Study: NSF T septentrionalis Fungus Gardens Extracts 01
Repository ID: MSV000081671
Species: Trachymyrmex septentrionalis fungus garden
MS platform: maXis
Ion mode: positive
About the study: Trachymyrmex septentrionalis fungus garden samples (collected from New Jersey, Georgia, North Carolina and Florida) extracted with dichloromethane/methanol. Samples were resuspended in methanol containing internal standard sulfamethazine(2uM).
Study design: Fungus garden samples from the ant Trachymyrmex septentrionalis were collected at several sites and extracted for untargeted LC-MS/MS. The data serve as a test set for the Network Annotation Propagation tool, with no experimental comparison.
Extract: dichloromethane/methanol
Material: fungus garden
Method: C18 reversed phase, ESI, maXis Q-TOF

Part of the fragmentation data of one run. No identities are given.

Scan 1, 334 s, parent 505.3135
m/z (Th) | 192.118 | 197.132 | 201.120 | 203.152 | 207.178 | 231.167 | 241.156 | 247.166 | 249.145 | 261.163 | 266.165 | 280.131 | 359.253 | 419.252 | 484.315 | 487.300 | 503.339 | 505.314
Abund | 12 | 16 | 12 | 18 | 17 | 13 | 14 | 15 | 14 | 12 | 13 | 12 | 18 | 12 | 13 | 25 | 14 | 100

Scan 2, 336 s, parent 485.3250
m/z (Th) | 201.131 | 209.144 | 217.129 | 261.150 | 370.252 | 371.256 | 383.251 | 384.305 | 385.288 | 407.298 | 421.309 | 437.313 | 449.309 | 451.316 | 467.320 | 468.311 | 469.318 | 485.322
Abund | 26 | 24 | 22 | 26 | 91 | 72 | 27 | 23 | 25 | 23 | 58 | 26 | 56 | 26 | 100 | 34 | 24 | 95

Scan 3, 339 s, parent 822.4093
m/z (Th) | 228.102 | 229.121 | 246.108 | 256.094 | 274.105 | 287.053 | 292.115 | 293.119 | 310.128 | 311.130 | 357.203 | 359.220 | 398.162 | 451.282 | 477.271 | 511.666 | 537.724 | 592.945
Abund | 100 | 12 | 9 | 37 | 48 | 22 | 47 | 13 | 21 | 11 | 7 | 8 | 8 | 22 | 8 | 8 | 7 | 9

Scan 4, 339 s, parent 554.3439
m/z (Th) | 184.072 | 192.041 | 220.151 | 235.130 | 252.121 | 256.142 | 269.097 | 275.133 | 329.196 | 337.171 | 339.261 | 379.264 | 443.235 | 453.304 | 467.322 | 497.276 | 499.257 | 524.313
Abund | 100 | 16 | 15 | 13 | 14 | 16 | 18 | 13 | 14 | 20 | 14 | 21 | 21 | 19 | 15 | 14 | 15 | 16

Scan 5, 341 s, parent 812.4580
m/z (Th) | 178.122 | 193.126 | 228.099 | 246.110 | 256.096 | 257.103 | 274.108 | 292.117 | 293.124 | 310.129 | 311.133 | 361.901 | 441.374 | 445.293 | 450.308 | 470.340 | 631.211 | 642.323
Abund | 11 | 10 | 57 | 18 | 42 | 8 | 50 | 72 | 14 | 100 | 26 | 9 | 8 | 9 | 9 | 8 | 8 | 9

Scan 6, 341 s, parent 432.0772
m/z (Th) | 189.121 | 231.144 | 240.058 | 274.068 | 275.033 | 287.168 | 293.119 | 294.993 | 325.000 | 343.009 | 361.021 | 362.023 | 364.009 | 379.035 | 381.176 | 385.268 | 385.695 | 423.034
Abund | 9 | 8 | 9 | 8 | 14 | 10 | 11 | 10 | 56 | 25 | 100 | 13 | 10 | 66 | 10 | 13 | 9 | 9

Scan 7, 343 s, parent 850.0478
m/z (Th) | 228.097 | 331.128 | 332.130 | 355.077 | 415.096 | 421.192 | 464.252 | 465.284 | 501.114 | 507.179 | 507.331 | 561.138 | 562.146 | 571.634 | 602.281 | 808.001 | 809.001 | 847.504
Abund | 7 | 3 | 4 | 11 | 3 | 3 | 4 | 3 | 4 | 3 | 3 | 5 | 3 | 3 | 3 | 100 | 15 | 3

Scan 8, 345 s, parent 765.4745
m/z (Th) | 184.084 | 203.177 | 215.176 | 247.060 | 271.203 | 285.250 | 421.345 | 422.350 | 423.357 | 424.235 | 424.364 | 439.129 | 439.359 | 441.368 | 461.283 | 569.214 | 571.245 | 713.327
Abund | 16 | 19 | 19 | 16 | 16 | 15 | 100 | 35 | 16 | 15 | 16 | 14 | 40 | 17 | 24 | 15 | 15 | 15

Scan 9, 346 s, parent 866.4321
m/z (Th) | 197.083 | 204.098 | 228.103 | 256.098 | 274.107 | 275.113 | 285.153 | 292.117 | 293.135 | 310.127 | 311.131 | 326.677 | 343.195 | 453.297 | 507.846 | 562.167 | 606.223 | 863.147
Abund | 16 | 19 | 98 | 34 | 100 | 21 | 19 | 53 | 32 | 52 | 20 | 18 | 18 | 25 | 19 | 16 | 18 | 17

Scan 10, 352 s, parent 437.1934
m/z (Th) | 187.110 | 187.156 | 193.124 | 197.084 | 201.162 | 203.181 | 215.178 | 221.134 | 243.016 | 259.133 | 264.146 | 266.136 | 279.118 | 303.121 | 381.246 | 387.201 | 402.259 | 437.196
Abund | 4 | 4 | 4 | 4 | 4 | 5 | 5 | 4 | 4 | 4 | 5 | 4 | 4 | 10 | 4 | 4 | 4 | 100

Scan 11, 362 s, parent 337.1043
m/z (Th) | 171.126 | 177.085 | 202.169 | 212.142 | 229.149 | 233.160 | 251.182 | 253.195 | 256.045 | 266.264 | 278.138 | 287.037 | 291.226 | 301.217 | 317.182 | 318.924 | 321.207 | 337.107
Abund | 12 | 10 | 16 | 9 | 14 | 15 | 13 | 8 | 10 | 13 | 15 | 9 | 11 | 15 | 7 | 10 | 8 | 100

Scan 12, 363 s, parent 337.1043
m/z (Th) | 191.143 | 194.864 | 197.129 | 204.135 | 205.135 | 215.144 | 224.097 | 237.026 | 253.070 | 256.258 | 285.063 | 299.203 | 306.993 | 308.056 | 337.102
Abund | 9 | 13 | 11 | 7 | 10 | 8 | 11 | 7 | 6 | 14 | 7 | 15 | 5 | 7 | 100
